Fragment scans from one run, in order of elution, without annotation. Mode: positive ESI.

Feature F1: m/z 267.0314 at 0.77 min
{84.960, 106}
{98.975, 1000}
{104.108, 47}
{122.071, 107}
{124.991, 126}
{131.004, 51}
{142.999, 91}
{149.012, 86}
{158.920, 45}
{158.997, 148}
{161.012, 195}
{167.012, 48}
{179.025, 57}
{201.974, 48}
{214.915, 48}
{221.033, 81}
{221.084, 53}
{239.045, 70}

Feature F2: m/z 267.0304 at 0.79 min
{81.045, 34}
{98.975, 1000}
{104.107, 42}
{112.994, 34}
{116.985, 89}
{124.991, 156}
{131.003, 118}
{143.002, 71}
{149.009, 29}
{155.005, 67}
{158.998, 197}
{161.011, 183}
{177.020, 37}
{179.018, 85}
{198.999, 34}
{221.034, 237}
{222.038, 32}
{267.030, 33}

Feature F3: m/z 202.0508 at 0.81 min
{56.963, 79}
{69.034, 78}
{80.000, 142}
{83.050, 83}
{85.028, 73}
{89.007, 267}
{98.014, 138}
{98.975, 1000}
{102.015, 145}
{110.976, 128}
{111.021, 234}
{112.992, 160}
{119.017, 83}
{120.025, 188}
{124.991, 150}
{129.032, 139}
{131.003, 86}
{158.998, 95}

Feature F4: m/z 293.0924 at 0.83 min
{102.016, 56}
{111.020, 68}
{120.025, 151}
{125.016, 72}
{129.029, 89}
{138.030, 62}
{141.032, 80}
{147.031, 137}
{156.036, 151}
{162.035, 76}
{163.044, 60}
{171.042, 251}
{184.049, 118}
{193.054, 217}
{202.060, 1000}
{203.062, 60}
{221.034, 68}
{239.041, 60}

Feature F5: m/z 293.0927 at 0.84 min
{98.974, 44}
{111.020, 74}
{120.025, 86}
{125.018, 57}
{132.024, 50}
{132.136, 39}
{134.025, 40}
{141.031, 68}
{147.031, 77}
{148.041, 45}
{156.038, 183}
{162.036, 80}
{163.040, 47}
{171.041, 162}
{184.048, 91}
{193.053, 173}
{202.060, 1000}
{221.037, 83}

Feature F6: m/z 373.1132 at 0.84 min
{85.030, 100}
{127.038, 71}
{145.046, 79}
{147.030, 55}
{156.038, 125}
{171.038, 121}
{192.048, 692}
{193.047, 44}
{194.072, 129}
{201.053, 1000}
{202.061, 203}
{210.061, 59}
{211.058, 51}
{221.033, 102}
{239.042, 54}
{281.054, 243}
{282.077, 356}
{283.090, 126}

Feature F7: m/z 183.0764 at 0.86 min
{61.027, 90}
{69.035, 1000}
{71.014, 56}
{71.049, 101}
{73.029, 105}
{81.035, 95}
{83.047, 127}
{85.032, 137}
{87.042, 89}
{99.043, 111}
{102.014, 55}
{111.038, 59}

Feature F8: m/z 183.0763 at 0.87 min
{61.027, 100}
{67.055, 45}
{69.033, 1000}
{70.035, 99}
{71.057, 56}
{73.030, 74}
{81.027, 65}
{83.049, 138}
{85.029, 245}
{87.045, 82}
{91.056, 71}
{99.042, 83}
{117.053, 44}
{119.057, 68}
{148.044, 55}

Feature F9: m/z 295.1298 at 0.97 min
{69.033, 233}
{69.071, 108}
{81.031, 80}
{81.074, 49}
{85.027, 1000}
{86.032, 85}
{87.080, 59}
{89.058, 61}
{97.029, 182}
{99.041, 71}
{127.036, 194}
{145.048, 199}
{163.041, 51}
{293.058, 47}

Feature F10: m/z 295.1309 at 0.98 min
{69.032, 179}
{69.069, 125}
{71.045, 55}
{73.031, 59}
{85.028, 1000}
{87.082, 60}
{89.059, 132}
{91.038, 49}
{97.030, 162}
{115.034, 64}
{127.040, 179}
{131.045, 45}
{145.052, 83}
{166.076, 41}
{177.079, 41}
{211.046, 47}
{224.039, 50}
{251.110, 44}

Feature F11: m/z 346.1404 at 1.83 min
{61.024, 72}
{69.032, 148}
{85.027, 1000}
{87.042, 111}
{91.045, 85}
{97.030, 261}
{99.038, 86}
{109.031, 67}
{121.065, 689}
{122.071, 126}
{127.040, 390}
{145.048, 397}
{149.056, 63}
{150.061, 60}
{163.035, 65}
{167.066, 79}
{185.122, 206}
{186.121, 75}

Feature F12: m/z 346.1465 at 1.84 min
{69.034, 81}
{71.046, 51}
{81.055, 55}
{85.028, 1000}
{87.042, 66}
{97.028, 284}
{98.033, 61}
{109.026, 57}
{121.063, 333}
{122.066, 119}
{127.036, 247}
{145.048, 397}
{146.051, 72}
{163.055, 67}
{165.089, 64}
{185.121, 151}
{186.120, 77}
{205.020, 58}

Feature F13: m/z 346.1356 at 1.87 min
{61.025, 52}
{69.032, 71}
{81.031, 57}
{85.028, 1000}
{86.042, 51}
{87.044, 102}
{97.030, 110}
{99.049, 71}
{109.033, 96}
{121.066, 569}
{127.038, 140}
{131.049, 99}
{139.104, 63}
{145.049, 281}
{149.056, 55}
{165.079, 53}
{185.114, 127}
{185.153, 69}

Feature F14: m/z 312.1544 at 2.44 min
{61.028, 59}
{69.033, 93}
{81.031, 47}
{85.028, 1000}
{87.079, 64}
{91.039, 136}
{97.026, 333}
{99.046, 91}
{103.037, 50}
{105.080, 57}
{109.029, 66}
{117.057, 41}
{127.040, 129}
{128.045, 49}
{145.049, 210}

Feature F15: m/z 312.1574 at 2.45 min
{61.025, 49}
{69.033, 48}
{69.070, 87}
{71.012, 50}
{73.028, 49}
{81.037, 97}
{85.027, 1000}
{91.037, 89}
{91.076, 48}
{97.027, 235}
{99.045, 88}
{115.040, 46}
{127.041, 215}
{145.049, 328}
{147.041, 64}

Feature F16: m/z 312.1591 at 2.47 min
{61.028, 58}
{69.032, 147}
{69.070, 61}
{81.034, 43}
{85.028, 1000}
{86.031, 84}
{87.046, 67}
{87.083, 86}
{91.038, 107}
{97.028, 172}
{99.045, 70}
{109.028, 70}
{115.034, 81}
{127.037, 251}
{145.050, 285}
{163.057, 72}

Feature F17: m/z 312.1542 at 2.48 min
{69.033, 120}
{69.067, 101}
{71.053, 51}
{73.029, 127}
{81.032, 101}
{85.028, 1000}
{86.029, 64}
{87.037, 46}
{87.078, 151}
{91.038, 59}
{97.026, 303}
{99.042, 99}
{99.996, 51}
{109.031, 122}
{115.041, 60}
{127.038, 162}
{145.050, 421}
{148.056, 46}

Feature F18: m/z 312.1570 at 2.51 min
{69.032, 90}
{69.069, 108}
{73.026, 54}
{81.035, 71}
{85.028, 1000}
{86.031, 57}
{87.041, 56}
{87.080, 96}
{91.037, 135}
{97.028, 349}
{99.046, 55}
{101.029, 70}
{109.027, 77}
{127.039, 249}
{145.051, 394}
{146.055, 43}
{147.040, 92}
{162.094, 48}

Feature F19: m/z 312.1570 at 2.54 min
{61.027, 42}
{69.035, 99}
{81.035, 54}
{85.028, 1000}
{86.033, 91}
{87.042, 36}
{87.080, 68}
{91.039, 118}
{97.028, 139}
{99.047, 38}
{105.088, 36}
{109.028, 121}
{115.040, 69}
{127.039, 468}
{145.048, 298}
{146.052, 51}
{147.042, 70}

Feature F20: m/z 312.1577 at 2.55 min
{69.031, 108}
{69.069, 89}
{71.050, 42}
{73.025, 75}
{81.032, 103}
{85.028, 1000}
{86.035, 33}
{87.040, 50}
{87.081, 54}
{91.041, 93}
{97.028, 231}
{99.044, 54}
{109.025, 54}
{127.038, 276}
{131.041, 36}
{145.048, 159}
{147.044, 55}
{163.072, 33}

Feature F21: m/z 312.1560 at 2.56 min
{61.026, 39}
{69.033, 63}
{69.067, 65}
{71.048, 31}
{73.024, 28}
{81.032, 153}
{85.028, 1000}
{86.032, 70}
{87.051, 49}
{87.077, 62}
{91.039, 79}
{97.029, 251}
{98.978, 28}
{109.031, 75}
{127.039, 274}
{145.048, 247}
{147.048, 59}
{163.056, 40}

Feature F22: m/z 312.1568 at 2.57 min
{69.033, 79}
{69.068, 57}
{73.034, 49}
{81.031, 63}
{85.028, 1000}
{86.030, 45}
{87.041, 39}
{87.082, 93}
{88.085, 29}
{91.040, 116}
{97.031, 214}
{99.043, 34}
{109.026, 97}
{115.039, 68}
{127.038, 264}
{145.050, 193}
{146.052, 30}
{163.056, 43}

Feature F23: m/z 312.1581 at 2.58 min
{61.029, 45}
{69.035, 158}
{69.069, 49}
{73.025, 43}
{81.033, 58}
{85.028, 1000}
{86.031, 84}
{87.043, 95}
{87.079, 82}
{91.042, 89}
{97.029, 162}
{99.042, 128}
{109.028, 119}
{115.037, 65}
{127.037, 282}
{128.044, 59}
{145.050, 343}
{147.044, 76}

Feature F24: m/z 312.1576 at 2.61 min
{69.034, 69}
{69.071, 29}
{73.026, 63}
{81.033, 73}
{85.028, 1000}
{86.052, 44}
{87.047, 46}
{87.074, 29}
{91.040, 128}
{97.029, 256}
{99.047, 39}
{103.038, 64}
{109.027, 76}
{115.037, 52}
{127.040, 311}
{128.041, 41}
{145.051, 245}
{147.046, 31}

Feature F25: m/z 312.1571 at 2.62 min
{61.029, 29}
{69.032, 148}
{69.070, 56}
{73.028, 75}
{81.033, 96}
{85.028, 1000}
{87.042, 36}
{87.081, 42}
{91.039, 44}
{97.027, 168}
{99.047, 34}
{103.035, 25}
{109.030, 46}
{115.045, 28}
{127.042, 131}
{128.044, 29}
{145.050, 160}
{147.045, 66}

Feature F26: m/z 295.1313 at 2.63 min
{61.031, 49}
{61.070, 56}
{69.032, 145}
{69.071, 125}
{73.025, 74}
{81.033, 57}
{85.028, 1000}
{87.080, 101}
{91.040, 55}
{97.028, 107}
{99.048, 56}
{109.031, 106}
{115.038, 44}
{127.037, 223}
{145.050, 122}
{163.052, 47}

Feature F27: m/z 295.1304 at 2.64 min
{61.029, 79}
{69.036, 88}
{69.070, 81}
{71.048, 46}
{85.028, 1000}
{86.033, 53}
{87.046, 50}
{87.078, 63}
{97.027, 153}
{103.053, 43}
{109.026, 117}
{115.035, 45}
{117.054, 52}
{127.037, 194}
{145.051, 160}
{163.057, 55}

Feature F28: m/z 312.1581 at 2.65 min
{61.026, 30}
{69.035, 76}
{69.069, 84}
{73.027, 55}
{81.033, 47}
{85.028, 1000}
{87.044, 51}
{87.079, 60}
{91.039, 63}
{97.028, 290}
{99.043, 58}
{109.030, 87}
{115.039, 44}
{127.038, 270}
{128.047, 63}
{145.049, 275}
{147.047, 31}
{163.065, 37}

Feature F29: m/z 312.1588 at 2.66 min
{69.033, 84}
{69.068, 84}
{73.028, 67}
{81.031, 49}
{85.028, 1000}
{86.032, 49}
{87.045, 53}
{87.080, 81}
{87.105, 33}
{91.035, 79}
{97.028, 268}
{99.044, 70}
{105.089, 31}
{109.027, 99}
{115.038, 65}
{127.038, 285}
{145.048, 262}
{163.063, 49}

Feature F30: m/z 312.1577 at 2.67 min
{61.027, 35}
{69.033, 138}
{69.070, 68}
{71.048, 44}
{73.026, 33}
{81.034, 46}
{85.028, 1000}
{86.030, 62}
{87.083, 40}
{91.039, 115}
{97.028, 240}
{99.044, 91}
{109.029, 70}
{115.039, 45}
{127.039, 324}
{128.046, 40}
{145.049, 208}
{147.044, 38}

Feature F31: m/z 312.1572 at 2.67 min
{61.027, 57}
{69.032, 116}
{69.072, 37}
{71.046, 34}
{73.028, 34}
{81.034, 60}
{85.028, 1000}
{86.033, 38}
{87.083, 70}
{91.038, 92}
{97.028, 224}
{99.043, 37}
{109.029, 125}
{127.039, 339}
{145.048, 248}
{146.051, 47}
{147.047, 33}
{163.063, 52}

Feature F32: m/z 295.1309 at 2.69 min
{61.030, 86}
{69.031, 104}
{69.068, 132}
{81.032, 153}
{85.028, 1000}
{86.036, 51}
{87.044, 48}
{97.026, 155}
{97.070, 67}
{99.045, 90}
{109.025, 51}
{127.037, 214}
{145.046, 80}
{232.062, 49}

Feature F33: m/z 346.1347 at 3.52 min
{69.033, 67}
{71.046, 77}
{81.033, 82}
{85.028, 1000}
{91.039, 197}
{97.027, 357}
{99.042, 96}
{103.056, 62}
{121.065, 599}
{121.096, 162}
{127.039, 242}
{145.048, 467}
{149.052, 61}
{149.098, 67}
{149.134, 84}
{164.059, 70}
{167.104, 61}
{185.119, 430}

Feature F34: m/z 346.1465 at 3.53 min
{69.031, 114}
{79.057, 80}
{81.068, 62}
{85.029, 1000}
{87.043, 72}
{91.036, 150}
{97.030, 138}
{99.043, 70}
{109.027, 117}
{121.065, 595}
{123.113, 62}
{127.038, 305}
{139.111, 81}
{145.050, 357}
{146.057, 55}
{149.059, 57}
{167.105, 65}
{185.115, 377}

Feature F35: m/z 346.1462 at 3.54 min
{69.032, 63}
{81.071, 127}
{85.028, 1000}
{86.029, 65}
{91.040, 127}
{97.028, 280}
{99.048, 83}
{103.054, 63}
{109.028, 107}
{121.064, 791}
{122.067, 80}
{125.058, 62}
{127.038, 523}
{139.117, 100}
{145.050, 342}
{146.048, 82}
{167.070, 73}
{185.117, 389}

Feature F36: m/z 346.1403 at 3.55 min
{73.028, 74}
{81.032, 67}
{81.067, 120}
{85.028, 1000}
{86.033, 92}
{87.038, 65}
{91.043, 78}
{97.029, 249}
{121.064, 574}
{122.068, 58}
{127.039, 110}
{131.051, 70}
{139.111, 82}
{145.051, 339}
{149.054, 65}
{167.112, 59}
{180.114, 59}
{185.115, 388}

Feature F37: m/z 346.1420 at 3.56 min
{73.031, 54}
{85.028, 1000}
{86.028, 50}
{87.041, 52}
{91.040, 49}
{93.068, 87}
{97.028, 119}
{99.043, 83}
{107.051, 52}
{109.027, 69}
{121.065, 607}
{122.064, 47}
{127.038, 328}
{139.110, 52}
{145.048, 403}
{149.059, 61}
{163.061, 57}
{185.116, 499}

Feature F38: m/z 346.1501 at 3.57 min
{61.039, 55}
{69.031, 124}
{81.069, 91}
{85.029, 1000}
{85.061, 60}
{86.032, 74}
{87.044, 108}
{91.039, 109}
{95.084, 52}
{97.028, 178}
{109.027, 79}
{115.039, 69}
{121.065, 740}
{122.067, 60}
{127.038, 243}
{145.048, 533}
{185.117, 392}
{186.113, 62}

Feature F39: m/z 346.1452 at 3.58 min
{61.038, 62}
{69.032, 86}
{69.053, 58}
{85.028, 1000}
{86.032, 64}
{87.045, 57}
{91.039, 71}
{97.028, 254}
{99.043, 101}
{109.025, 88}
{121.065, 525}
{121.100, 92}
{127.039, 256}
{145.052, 301}
{151.080, 78}
{167.106, 62}
{185.121, 330}
{186.124, 56}

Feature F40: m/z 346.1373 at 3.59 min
{69.036, 64}
{81.071, 78}
{85.027, 1000}
{86.032, 58}
{97.025, 211}
{99.045, 67}
{109.031, 128}
{121.064, 604}
{121.097, 88}
{122.069, 53}
{127.036, 232}
{128.041, 55}
{131.050, 60}
{145.051, 285}
{149.058, 53}
{167.067, 66}
{185.118, 248}
{186.132, 73}

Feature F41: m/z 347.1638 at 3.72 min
{69.069, 73}
{81.068, 162}
{82.068, 75}
{85.038, 57}
{86.046, 56}
{93.068, 113}
{121.099, 211}
{139.111, 204}
{153.111, 54}
{167.108, 75}
{185.117, 1000}
{186.118, 105}
{250.028, 59}

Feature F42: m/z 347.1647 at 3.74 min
{81.070, 193}
{85.028, 61}
{99.047, 55}
{121.103, 116}
{123.110, 55}
{139.110, 157}
{145.045, 65}
{150.968, 46}
{155.113, 54}
{167.107, 48}
{185.116, 1000}
{186.120, 152}
{187.105, 41}

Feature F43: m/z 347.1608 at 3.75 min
{69.031, 38}
{81.069, 291}
{82.075, 36}
{85.030, 73}
{95.090, 36}
{111.080, 37}
{121.102, 93}
{123.117, 74}
{139.113, 77}
{149.094, 38}
{167.103, 82}
{185.117, 1000}
{186.126, 120}

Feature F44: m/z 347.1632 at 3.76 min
{81.070, 138}
{85.026, 61}
{92.112, 35}
{94.067, 48}
{95.083, 47}
{109.099, 44}
{121.100, 125}
{123.115, 56}
{139.110, 125}
{167.109, 45}
{185.116, 1000}
{186.116, 168}

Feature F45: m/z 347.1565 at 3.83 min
{79.051, 33}
{81.070, 216}
{85.030, 54}
{93.073, 46}
{95.086, 27}
{121.103, 66}
{123.118, 53}
{124.119, 23}
{125.061, 43}
{139.112, 71}
{149.093, 63}
{167.105, 68}
{185.116, 1000}
{186.120, 163}
{241.024, 21}

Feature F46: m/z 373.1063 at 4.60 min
{105.034, 1000}
{106.037, 56}
{107.030, 60}
{113.028, 50}
{121.066, 57}
{179.071, 207}
{180.068, 67}
{197.084, 123}

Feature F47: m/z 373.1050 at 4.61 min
{69.037, 50}
{73.040, 53}
{77.040, 48}
{85.027, 59}
{105.032, 1000}
{106.035, 49}
{107.041, 82}
{141.019, 119}
{159.027, 93}
{179.070, 387}
{180.067, 97}
{197.084, 56}

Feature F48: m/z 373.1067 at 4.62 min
{77.038, 50}
{105.034, 1000}
{106.039, 120}
{113.019, 164}
{123.040, 50}
{141.022, 157}
{159.026, 62}
{179.069, 346}
{180.073, 82}
{197.087, 179}

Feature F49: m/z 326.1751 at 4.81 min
{61.028, 33}
{69.036, 64}
{73.028, 47}
{85.027, 216}
{91.039, 40}
{97.027, 105}
{101.093, 69}
{110.085, 25}
{117.034, 38}
{118.028, 23}
{127.038, 160}
{133.033, 29}
{135.045, 56}
{136.060, 23}
{145.032, 73}
{147.038, 23}
{163.039, 1000}
{164.041, 91}

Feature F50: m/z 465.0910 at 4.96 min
{105.034, 122}
{163.043, 36}
{164.042, 34}
{165.055, 58}
{249.076, 33}
{287.136, 30}
{303.049, 1000}
{304.048, 226}
{343.101, 34}

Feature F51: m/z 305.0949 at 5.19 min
{71.006, 73}
{77.037, 129}
{79.061, 147}
{81.069, 252}
{91.054, 292}
{95.048, 57}
{105.034, 1000}
{106.036, 138}
{107.046, 62}
{109.066, 202}
{119.050, 183}
{120.055, 57}
{135.045, 63}
{137.061, 196}
{165.053, 272}
{266.132, 55}
{303.056, 108}

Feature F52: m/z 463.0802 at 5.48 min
{97.034, 45}
{119.080, 54}
{121.063, 58}
{124.073, 46}
{133.066, 62}
{135.122, 45}
{267.131, 66}
{273.076, 49}
{287.055, 1000}
{288.059, 220}
{303.050, 333}
{304.049, 42}

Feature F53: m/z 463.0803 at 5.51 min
{73.029, 30}
{115.037, 26}
{123.078, 32}
{127.038, 26}
{149.056, 30}
{257.037, 54}
{258.040, 26}
{287.056, 1000}
{288.060, 152}
{289.062, 54}
{303.050, 189}
{304.044, 35}
{463.086, 28}

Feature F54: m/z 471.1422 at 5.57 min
{71.051, 236}
{85.028, 245}
{105.032, 127}
{107.082, 80}
{129.054, 201}
{135.080, 340}
{145.045, 70}
{147.063, 97}
{153.089, 97}
{163.040, 1000}
{164.041, 102}
{177.055, 97}
{181.043, 99}
{206.044, 72}
{249.088, 72}
{267.086, 213}
{325.097, 94}
{326.083, 70}

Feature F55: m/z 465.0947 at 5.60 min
{69.035, 28}
{73.037, 32}
{85.028, 142}
{91.035, 57}
{93.067, 38}
{95.081, 29}
{97.032, 74}
{115.037, 60}
{127.038, 72}
{135.117, 42}
{163.059, 51}
{263.155, 31}
{287.056, 439}
{288.057, 175}
{289.064, 48}
{293.165, 29}
{303.047, 1000}
{304.051, 135}

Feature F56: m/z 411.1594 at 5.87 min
{77.040, 46}
{79.053, 55}
{83.046, 247}
{91.056, 76}
{93.069, 235}
{103.053, 490}
{104.057, 49}
{105.065, 33}
{121.065, 1000}
{122.070, 110}
{127.043, 49}
{131.049, 189}
{132.053, 34}
{149.059, 466}
{217.000, 33}
{231.108, 39}
{249.112, 57}
{309.122, 42}

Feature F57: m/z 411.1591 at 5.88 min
{69.032, 27}
{77.036, 54}
{79.054, 74}
{83.049, 246}
{84.057, 35}
{85.025, 38}
{91.053, 67}
{93.070, 206}
{101.060, 103}
{103.054, 525}
{104.057, 35}
{121.064, 1000}
{121.110, 46}
{122.068, 123}
{131.050, 234}
{149.059, 372}
{150.064, 59}
{231.101, 36}

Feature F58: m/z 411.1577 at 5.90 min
{77.039, 52}
{79.059, 46}
{83.049, 298}
{85.030, 50}
{91.054, 80}
{93.069, 216}
{94.075, 51}
{101.059, 68}
{103.054, 614}
{104.055, 73}
{121.065, 1000}
{122.067, 120}
{131.049, 248}
{132.055, 34}
{149.060, 387}
{150.063, 70}
{231.101, 43}
{249.109, 40}

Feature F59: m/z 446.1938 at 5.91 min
{83.050, 51}
{91.052, 22}
{93.071, 27}
{103.055, 136}
{121.065, 273}
{131.050, 246}
{132.050, 41}
{149.059, 332}
{150.063, 62}
{231.101, 117}
{249.110, 36}
{287.055, 1000}

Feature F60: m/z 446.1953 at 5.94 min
{79.053, 27}
{83.051, 56}
{93.068, 74}
{103.055, 161}
{121.066, 328}
{122.066, 48}
{131.050, 320}
{132.054, 40}
{149.059, 356}
{150.059, 44}
{231.098, 160}
{232.102, 30}
{249.111, 51}
{287.054, 1000}

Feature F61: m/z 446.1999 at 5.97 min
{79.053, 36}
{83.049, 118}
{93.071, 94}
{101.061, 36}
{103.053, 378}
{121.064, 576}
{122.069, 91}
{131.049, 708}
{132.054, 53}
{133.046, 33}
{145.045, 27}
{149.059, 691}
{150.064, 94}
{151.066, 32}
{231.102, 355}
{232.106, 74}
{249.114, 56}
{287.055, 1000}

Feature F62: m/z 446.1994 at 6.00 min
{79.056, 58}
{83.050, 187}
{85.032, 40}
{91.053, 47}
{93.068, 170}
{97.027, 42}
{101.058, 108}
{103.054, 532}
{121.065, 921}
{122.067, 61}
{131.050, 1000}
{132.057, 44}
{149.058, 973}
{150.062, 157}
{231.101, 421}
{232.100, 114}
{249.116, 84}
{287.056, 446}

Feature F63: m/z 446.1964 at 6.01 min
{83.049, 223}
{91.054, 49}
{93.070, 245}
{101.060, 74}
{103.054, 494}
{121.064, 906}
{122.067, 105}
{131.049, 1000}
{132.050, 121}
{145.049, 60}
{149.059, 892}
{150.061, 107}
{231.102, 427}
{232.099, 71}
{249.111, 134}
{249.156, 48}
{287.055, 294}
{287.132, 58}

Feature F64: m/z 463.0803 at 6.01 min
{123.048, 38}
{163.037, 33}
{287.055, 1000}
{288.056, 185}
{303.048, 109}

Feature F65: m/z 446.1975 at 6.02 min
{77.043, 36}
{79.060, 40}
{83.049, 180}
{91.056, 54}
{93.069, 206}
{101.060, 58}
{103.054, 520}
{104.058, 40}
{121.064, 925}
{122.067, 107}
{131.050, 826}
{132.054, 89}
{149.060, 1000}
{150.064, 135}
{231.101, 434}
{232.102, 54}
{249.112, 145}
{287.055, 192}

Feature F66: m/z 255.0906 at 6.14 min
{77.040, 62}
{103.049, 97}
{105.069, 528}
{106.075, 103}
{131.047, 128}
{133.065, 1000}
{134.073, 64}
{135.119, 55}
{159.122, 49}
{161.122, 56}
{231.017, 58}

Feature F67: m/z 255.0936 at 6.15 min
{77.039, 97}
{79.054, 105}
{95.051, 37}
{103.056, 40}
{105.032, 48}
{105.070, 679}
{106.073, 93}
{131.050, 96}
{133.066, 1000}
{134.068, 91}
{135.074, 29}
{149.103, 37}
{174.963, 33}

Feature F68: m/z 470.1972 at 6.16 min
{71.048, 59}
{85.029, 129}
{87.042, 38}
{105.029, 70}
{105.069, 188}
{123.038, 36}
{129.056, 91}
{133.065, 1000}
{134.065, 117}
{151.076, 49}
{163.038, 369}
{169.085, 49}
{177.055, 46}
{249.072, 76}
{255.102, 395}
{256.107, 63}
{267.085, 133}
{268.093, 42}

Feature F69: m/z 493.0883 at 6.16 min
{105.035, 54}
{147.044, 260}
{164.039, 74}
{317.063, 1000}
{317.202, 55}
{318.067, 229}
{333.069, 73}
{333.116, 57}

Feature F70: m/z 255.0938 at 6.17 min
{77.037, 53}
{79.054, 154}
{93.065, 21}
{95.083, 23}
{103.055, 77}
{105.070, 470}
{106.075, 53}
{131.047, 20}
{132.076, 27}
{133.065, 1000}
{134.067, 137}

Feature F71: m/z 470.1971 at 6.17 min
{71.045, 23}
{85.028, 64}
{105.037, 43}
{105.068, 127}
{123.043, 24}
{123.103, 50}
{124.097, 27}
{129.059, 27}
{133.064, 1000}
{134.071, 150}
{151.072, 26}
{163.040, 201}
{177.059, 24}
{249.072, 76}
{255.103, 341}
{256.101, 70}
{267.088, 90}
{289.277, 27}

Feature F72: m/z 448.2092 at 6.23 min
{77.035, 80}
{91.053, 98}
{93.069, 124}
{94.077, 61}
{95.085, 65}
{103.055, 354}
{121.065, 739}
{122.069, 80}
{127.030, 117}
{131.047, 455}
{132.048, 71}
{132.070, 103}
{149.058, 1000}
{150.063, 107}
{233.118, 471}
{234.126, 58}
{249.077, 63}
{287.049, 189}

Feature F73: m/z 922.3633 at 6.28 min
{133.066, 56}
{255.102, 1000}
{256.109, 206}
{273.118, 88}
{290.141, 55}
{470.207, 233}
{471.251, 84}
{472.198, 44}

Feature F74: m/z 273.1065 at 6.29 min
{77.042, 38}
{79.055, 124}
{93.076, 37}
{103.056, 79}
{105.033, 319}
{105.070, 1000}
{106.073, 76}
{123.048, 42}

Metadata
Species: Eremophila ciliata
Mass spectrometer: micrOTOF-Q II
Setting: southwestern temperate
Phylogenetic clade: h
Material: leaf extract
Study: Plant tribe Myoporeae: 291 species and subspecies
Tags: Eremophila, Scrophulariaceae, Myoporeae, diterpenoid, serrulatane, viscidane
